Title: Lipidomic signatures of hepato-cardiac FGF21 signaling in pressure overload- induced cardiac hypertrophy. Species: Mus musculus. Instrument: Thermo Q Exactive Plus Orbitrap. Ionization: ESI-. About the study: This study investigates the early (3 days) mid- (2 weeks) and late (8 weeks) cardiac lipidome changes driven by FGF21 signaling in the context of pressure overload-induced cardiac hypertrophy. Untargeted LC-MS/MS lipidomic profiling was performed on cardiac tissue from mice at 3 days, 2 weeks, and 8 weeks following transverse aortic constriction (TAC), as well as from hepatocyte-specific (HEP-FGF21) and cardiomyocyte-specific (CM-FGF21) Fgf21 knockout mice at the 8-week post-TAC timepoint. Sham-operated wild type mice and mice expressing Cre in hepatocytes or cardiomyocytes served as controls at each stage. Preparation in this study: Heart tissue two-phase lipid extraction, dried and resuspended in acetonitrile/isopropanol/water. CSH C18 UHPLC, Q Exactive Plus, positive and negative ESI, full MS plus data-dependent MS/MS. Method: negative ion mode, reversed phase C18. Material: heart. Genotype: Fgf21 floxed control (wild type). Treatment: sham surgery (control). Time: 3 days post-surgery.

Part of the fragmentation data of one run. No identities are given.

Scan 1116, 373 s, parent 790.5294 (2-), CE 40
140.0099 4
239.2384 4
241.2159 3
255.2323 21
279.2323 22
280.2361 22
281.2382 8
283.2431 6
297.5880 3
327.2313 17
329.2494 23
330.2522 26
331.2554 11
378.9902 3
442.9861 3
477.2885 3
478.2803 3
480.3113 4
730.5312 14
790.5349 100
1043.3784 3
1061.1326 3

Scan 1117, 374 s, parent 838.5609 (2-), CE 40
168.0424 4
224.0680 5
241.2175 8
255.2331 6
267.2325 20
303.2322 35
315.2315 5
329.2494 9
778.5416 100

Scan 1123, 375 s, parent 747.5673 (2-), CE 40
168.0420 38
687.5465 100

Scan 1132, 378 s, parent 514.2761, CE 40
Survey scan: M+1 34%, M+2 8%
99.9243 100
115.9194 40
116.9271 76
145.9302 7
485.2735 14
514.2761 37

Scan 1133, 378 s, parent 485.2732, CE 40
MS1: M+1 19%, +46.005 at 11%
99.9243 10
115.9193 100
116.9271 98
485.2731 21

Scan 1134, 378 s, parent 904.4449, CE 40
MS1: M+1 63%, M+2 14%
78.9575 100
98.9477 41
99.9240 23
115.9193 22
116.9270 12
122.9836 15
124.8596 7
130.9432 9
179.8910 31
180.8996 17
190.9680 9
194.9154 12
196.8942 59
347.1333 8
842.4293 12
904.4470 48

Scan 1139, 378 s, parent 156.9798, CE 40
113.9249 100
114.9327 4

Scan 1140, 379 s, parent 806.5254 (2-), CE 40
117.2457 1
122.9832 2
144.2028 1
152.9942 2
198.0159 1
240.2408 1
283.2430 4
284.2459 6
285.2494 2
327.2333 12
328.2367 14
329.2392 8
386.9112 1
452.0559 1
495.2894 3
496.2944 2
587.2288 1
774.5013 4
806.5274 100
1411.5699 1

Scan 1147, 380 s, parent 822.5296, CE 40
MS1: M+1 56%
78.9574 22
88.0112 16
153.9710 17
164.1601 17
169.0000 16
202.2252 17
281.2482 32
283.2657 23
303.2330 100
334.0509 22
787.5131 20
822.5342 51

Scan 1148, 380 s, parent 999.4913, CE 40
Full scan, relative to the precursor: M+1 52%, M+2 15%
90.9224 55
90.9320 85
91.9100 11
91.9298 81
93.9455 23
107.9248 34
109.9405 22
146.9218 12
149.9358 100
184.2245 9
192.9284 27
193.9263 71
891.2365 11

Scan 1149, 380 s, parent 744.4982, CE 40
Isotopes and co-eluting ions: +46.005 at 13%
78.9576 32
140.0106 10
214.0674 8
229.1962 13
283.2442 19
327.2325 100
376.3269 10
425.5121 9
434.2668 14
744.5036 32

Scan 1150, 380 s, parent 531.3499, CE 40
61.0086 6
99.9244 6
115.9193 9
116.9278 4
161.8930 9
162.8924 100
531.3486 13

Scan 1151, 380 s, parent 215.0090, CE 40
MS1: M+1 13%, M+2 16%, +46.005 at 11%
99.0036 2
116.9944 4
125.0957 2
128.9945 4
144.0076 14
147.0048 3
154.9936 2
166.1933 2
166.9917 11
171.0198 3
171.1007 2
174.9997 2
194.9866 11
195.0064 6
215.0100 100

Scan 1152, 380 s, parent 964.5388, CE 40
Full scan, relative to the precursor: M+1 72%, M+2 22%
115.9193 100
158.9744 28

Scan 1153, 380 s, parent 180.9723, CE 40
68.9942 7
92.9923 83
132.9896 6
136.9824 100
160.9845 6
180.9725 15

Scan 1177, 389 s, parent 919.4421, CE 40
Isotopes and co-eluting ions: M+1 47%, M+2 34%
63.9021 8
68.9943 14
71.0756 7
78.9575 100
94.8952 6
112.9843 25
139.9065 10
155.9018 10
172.9518 6
187.8917 11
252.9565 8
270.9670 9
324.1416 7
327.7937 7
460.2805 18
461.2849 15
563.2094 30
827.4444 11

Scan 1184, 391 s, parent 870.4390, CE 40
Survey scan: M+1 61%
78.9574 100
99.9242 23
179.8913 34
196.8940 49
306.1967 20
399.2331 25
526.1990 23
668.9593 24
870.4445 48

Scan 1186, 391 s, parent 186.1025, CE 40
73.1019 3
97.9295 3
107.9703 3
116.9943 7
142.8969 5
145.0760 5
158.8918 4
166.9912 4
170.0713 19
186.1027 100

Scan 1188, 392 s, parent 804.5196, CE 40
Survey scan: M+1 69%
78.9574 26
167.9920 7
194.2365 9
283.2438 24
327.2328 100
494.2866 15
518.5776 9
772.4913 11
804.5228 63

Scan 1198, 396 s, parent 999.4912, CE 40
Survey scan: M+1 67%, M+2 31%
89.9241 14
90.9221 44
90.9319 77
91.9299 91
93.9456 21
107.9247 26
109.9407 28
117.9874 8
146.9222 9
149.9358 100
192.9287 17
193.9260 73
263.8892 9

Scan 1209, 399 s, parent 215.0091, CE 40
116.9942 5
128.9941 6
130.9940 2
144.0081 16
147.0065 2
166.9918 9
171.0197 2
175.0005 4
175.0160 2
193.0012 2
194.9868 11
195.0065 5
215.0101 100

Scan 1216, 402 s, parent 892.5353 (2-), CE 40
152.9946 52
283.2640 100
327.2334 4
419.2583 35
437.2679 10
747.4987 88
892.5266 7

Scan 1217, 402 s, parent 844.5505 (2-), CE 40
134.9833 3
152.9948 14
161.5985 3
220.6588 3
277.4762 3
283.2650 41
327.2324 12
334.6169 3
350.6666 3
419.2589 12
516.3115 3
534.3203 3
561.7996 3
738.2458 3
844.5513 100
1365.5548 4

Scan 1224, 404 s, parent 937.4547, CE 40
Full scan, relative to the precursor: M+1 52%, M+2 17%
78.9574 100
115.9182 5
139.9069 9
152.9950 14
186.1022 5
187.8915 5
223.8231 5
227.9247 8
283.2646 6
442.9013 6
570.9069 6
581.2170 48
656.8558 6
695.3097 6
821.1947 6
827.7278 7
937.4420 8

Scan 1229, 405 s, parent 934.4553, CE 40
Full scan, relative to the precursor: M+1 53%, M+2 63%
78.9575 82
83.8798 9
98.9472 11
99.9242 13
115.9190 12
152.9942 9
179.8911 23
196.8945 100
283.2648 24
389.9814 10
474.3424 10
505.0982 11
830.4254 23

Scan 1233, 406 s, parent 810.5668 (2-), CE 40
257.2287 6
279.2320 17
301.2173 27
466.3305 10
750.5468 100
750.6830 5

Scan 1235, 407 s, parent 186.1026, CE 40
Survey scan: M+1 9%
70.0634 2
80.0123 2
92.9941 3
99.9241 4
116.9946 3
125.0971 3
145.0761 3
166.9929 3
170.0714 18
186.1028 100

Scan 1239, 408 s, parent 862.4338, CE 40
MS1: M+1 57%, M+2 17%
70.9175 4
78.9574 100
96.9686 6
99.9241 28
114.9476 9
115.9193 19
141.9590 5
152.9947 17
178.8841 5
179.8914 28
180.8988 9
196.8940 47
255.2329 38
329.2473 5
518.1969 23
518.7137 5
671.2501 5
802.3964 19
844.4194 18
862.4314 43

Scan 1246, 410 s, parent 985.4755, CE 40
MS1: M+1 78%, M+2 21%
78.9574 100
98.9477 16
99.9243 32
115.9191 34
116.9272 31
129.1544 8
179.8908 37
180.8992 28
196.8943 50
283.2665 12
487.7491 7
546.9489 8
683.5263 8
806.4255 14
967.4720 30
985.4742 86

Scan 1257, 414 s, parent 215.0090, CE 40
99.0036 2
106.9927 2
116.9942 4
128.9946 2
144.0080 11
164.9943 2
166.9919 6
171.0197 2
194.9871 6
195.0061 3
204.9528 2
215.0099 100

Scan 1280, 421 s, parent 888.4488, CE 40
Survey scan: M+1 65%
78.9575 100
99.9245 35
114.9482 8
115.9192 20
116.9275 7
141.9592 12
152.9946 22
179.8917 35
180.8988 12
196.8945 38
222.9333 8
241.0125 9
281.2480 18
284.2688 8
417.2400 10
510.2828 8
544.2137 32
562.2283 8
754.6226 7
757.5072 8
828.4080 22
870.4476 20

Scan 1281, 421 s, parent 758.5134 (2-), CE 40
178.0609 7
196.0378 12
229.1985 6
278.7921 7
283.2440 18
327.2326 75
327.2645 7
335.6080 8
448.2841 18
758.5162 100
951.8684 8

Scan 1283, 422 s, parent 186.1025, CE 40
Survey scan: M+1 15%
70.0617 3
85.0900 3
95.1280 3
116.9948 3
145.0760 5
170.0713 21
186.1028 100

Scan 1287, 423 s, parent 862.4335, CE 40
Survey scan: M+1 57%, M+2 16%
78.9575 100
99.9243 27
114.9476 5
115.9194 14
141.9586 9
152.9946 15
179.8912 24
180.8991 7
196.0376 7
196.8942 39
241.0129 6
255.2335 31
279.2334 8
280.2365 4
283.2645 8
284.2682 5
518.1979 23
536.2105 5
802.3918 15
844.4208 16
862.4340 31

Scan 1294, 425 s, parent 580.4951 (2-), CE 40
96.5934 26
150.1921 12
183.8827 11
272.7198 12
280.2658 25
534.4908 100
641.2794 13

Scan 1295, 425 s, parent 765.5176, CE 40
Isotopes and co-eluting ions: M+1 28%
78.9573 38
117.0689 20
255.2335 51
256.2368 82
257.2392 55
327.2354 30
328.2380 100
329.2404 63
482.5730 24
580.1869 23
765.5237 71

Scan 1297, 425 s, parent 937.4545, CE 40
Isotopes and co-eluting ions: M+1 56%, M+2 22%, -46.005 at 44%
78.9575 100
83.0639 6
140.0104 8
155.9018 6
187.8918 7
194.0225 5
196.0370 19
234.7973 6
281.2488 16
341.9368 6
357.0705 6
421.8560 6
478.2961 10
479.2973 10
537.2265 13
551.2108 7
553.2194 9
572.7028 7
581.2188 40
627.2079 12
759.4899 7
845.4470 13

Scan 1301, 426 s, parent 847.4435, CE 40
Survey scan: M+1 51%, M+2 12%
78.9575 57
90.1009 5
99.9243 11
107.9647 5
115.9194 29
116.9270 17
152.9943 10
178.8831 5
179.8910 17
180.9004 6
196.8936 29
236.9254 8
255.2332 15
263.0290 5
281.2493 13
360.8773 5
847.4428 100

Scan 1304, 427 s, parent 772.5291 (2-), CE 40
196.0366 6
285.2601 5
329.2487 100
442.2741 7
460.2839 12
772.5291 92
1177.5402 5

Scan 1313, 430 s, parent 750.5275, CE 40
78.9575 100
152.9946 8
168.0422 21
255.2335 8
256.2368 6
257.2395 5
281.2481 15
282.2517 25
283.2553 16
284.2571 5
690.5646 69
750.5301 32

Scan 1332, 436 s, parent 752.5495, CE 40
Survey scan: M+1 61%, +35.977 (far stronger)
78.9574 21
78.9942 4
101.0073 5
105.0343 4
114.8487 5
131.1124 4
158.0266 9
176.0376 7
219.2571 4
255.2330 66
281.2486 100
329.0902 6
383.8790 5
541.2604 6
752.5516 93

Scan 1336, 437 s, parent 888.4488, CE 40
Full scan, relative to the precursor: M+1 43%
78.9575 100
96.8529 20
98.9476 84
99.9244 26
104.0711 20
115.9196 34
179.8926 34
196.8942 79
227.0253 27
231.2672 23
281.2501 58
480.7634 24
544.2153 26
732.2290 22
740.5726 23
758.6946 23
802.8732 26
828.4011 31
870.4313 28
888.4507 51

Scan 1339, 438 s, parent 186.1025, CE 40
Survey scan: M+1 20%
83.0575 2
92.9943 3
97.9295 2
99.9243 5
100.1305 2
116.9941 6
142.8976 4
145.0759 5
158.8917 4
166.9921 4
170.0711 23
186.1028 100

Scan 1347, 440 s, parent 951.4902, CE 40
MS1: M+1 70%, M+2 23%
89.9241 13
90.9220 45
90.9320 82
91.9298 82
93.9455 13
107.9248 25
109.9403 19
146.8363 11
149.9358 100
192.9288 19
193.9257 70
365.3840 11
787.7000 13
944.9089 13

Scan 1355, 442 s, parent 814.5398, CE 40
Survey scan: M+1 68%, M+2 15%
78.9576 28
115.0044 8
136.8396 8
142.1041 8
283.2451 17
307.2652 54
327.2335 100
359.2542 8
414.8760 8
504.3024 18
721.9476 8
814.5389 36

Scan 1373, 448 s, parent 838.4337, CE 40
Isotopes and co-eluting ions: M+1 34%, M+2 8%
78.9575 100
99.9242 16
115.9196 10
116.8603 12
152.9942 12
179.8918 11
196.8941 26
255.2335 18
259.9472 10
277.9498 11
283.2688 9
284.2713 14
327.2352 12
726.2742 11
751.5217 16
778.3967 10
778.5715 22
838.4330 44

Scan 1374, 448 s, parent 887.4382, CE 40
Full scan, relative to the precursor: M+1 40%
78.9574 100
122.0009 7
187.8921 7
194.0210 8
196.0368 15
199.7841 7
255.2343 21
270.9655 9
375.2604 9
452.2824 9
509.2009 11
511.2139 15
528.0359 8
555.2024 45
603.2018 15
795.4335 19

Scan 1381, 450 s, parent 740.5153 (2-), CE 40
140.0108 8
196.0372 5
255.2332 34
256.2110 2
256.2368 30
257.2390 12
259.2411 3
260.2469 3
303.2322 41
304.2359 52
305.2387 30
452.2740 3
453.2809 5
454.2816 6
740.5164 100

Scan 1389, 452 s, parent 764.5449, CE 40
78.9575 25
140.0103 9
196.0376 5
241.2176 18
255.2333 80
281.2487 15
303.2332 24
329.2491 100
452.2785 10
704.5256 12

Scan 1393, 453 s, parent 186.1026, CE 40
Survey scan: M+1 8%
92.9943 2
97.9298 2
99.9243 2
116.9941 6
145.0759 4
158.8921 4
166.9913 4
170.0717 18
186.1028 100

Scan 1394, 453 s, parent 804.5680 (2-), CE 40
168.0419 5
255.2330 25
256.2367 19
257.2389 6
269.2487 20
279.2325 43
280.2359 45
281.2398 15
327.2337 20
494.3262 5
743.5465 7
744.5478 100
804.5576 25

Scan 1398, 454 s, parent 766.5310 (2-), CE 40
140.0103 7
196.0373 3
241.2168 6
242.2208 4
255.2328 35
256.2362 28
257.2396 8
281.2481 9
282.2523 7
283.2556 5
303.2317 15
304.2362 15
305.2382 7
329.2492 20
330.2522 31
331.2553 16
453.2780 3
454.2860 2
706.5295 13
766.5319 100
1067.3888 2
1493.7690 2

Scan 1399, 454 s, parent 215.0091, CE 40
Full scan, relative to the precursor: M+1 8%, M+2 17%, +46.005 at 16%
92.9942 3
116.9942 6
119.0095 2
124.9014 2
126.9989 3
128.9944 3
130.9935 2
144.0082 12
144.9896 2
147.0053 2
154.9929 2
166.9916 10
171.1022 3
174.9996 4
194.9868 6
195.0066 6
215.0100 100

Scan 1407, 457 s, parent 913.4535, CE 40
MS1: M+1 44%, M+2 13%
78.9575 100
79.0612 7
196.0370 19
214.9401 11
270.9656 11
281.2489 9
511.2141 11
537.2267 9
555.2041 16
581.2189 21
603.2039 10
686.0701 9
821.4409 20

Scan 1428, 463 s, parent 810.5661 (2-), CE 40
152.9948 28
168.0423 4
224.0688 5
283.2635 44
303.2324 56
419.2577 12
437.2669 5
464.3148 10
723.4992 35
750.5456 100

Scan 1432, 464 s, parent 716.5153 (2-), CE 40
101.4445 3
106.8520 3
140.0108 7
155.9067 3
170.9570 3
232.9497 3
236.9769 3
255.2326 33
256.2361 36
257.2396 13
279.2326 57
280.2362 62
281.2390 35
322.9346 3
371.0184 4
716.5165 100
878.0822 4

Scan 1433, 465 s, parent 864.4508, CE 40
78.9574 100
99.9241 15
114.9479 10
115.9199 8
141.9586 6
152.9952 7
179.8911 15
196.8944 29
225.7403 6
229.8359 7
243.2536 6
269.2493 31
281.2470 16
283.2427 9
327.2331 43
328.2357 11
394.3255 7
556.2047 8
637.8480 7
804.4091 14
804.5697 57
864.4509 35

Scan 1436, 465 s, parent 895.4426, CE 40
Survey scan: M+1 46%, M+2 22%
78.9575 100
139.9065 8
155.9015 8
170.8892 6
187.8918 11
209.9116 7
239.2387 5
349.0090 5
436.2856 7
437.2854 9
491.1848 11
493.2017 16
495.2164 22
507.6774 6
509.1973 7
511.2115 28
539.2076 69
803.4359 27

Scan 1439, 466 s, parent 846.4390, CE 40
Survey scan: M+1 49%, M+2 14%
78.9575 100
99.9242 29
114.9477 5
115.9194 15
116.9269 4
141.9586 8
163.8962 5
179.8910 30
180.8990 10
196.8941 51
219.9231 5
239.2384 19
375.2297 8
502.2031 25
786.3976 15
828.4207 12
846.4408 28

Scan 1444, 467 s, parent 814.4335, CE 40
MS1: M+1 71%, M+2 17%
78.9575 97
99.9244 37
115.9193 23
121.8694 10
152.9944 19
179.8917 21
196.8945 38
209.0642 9
223.1478 9
255.2317 50
279.2334 43
283.2435 15
327.2331 48
356.9169 10
746.5177 42
754.3887 11
814.4338 100
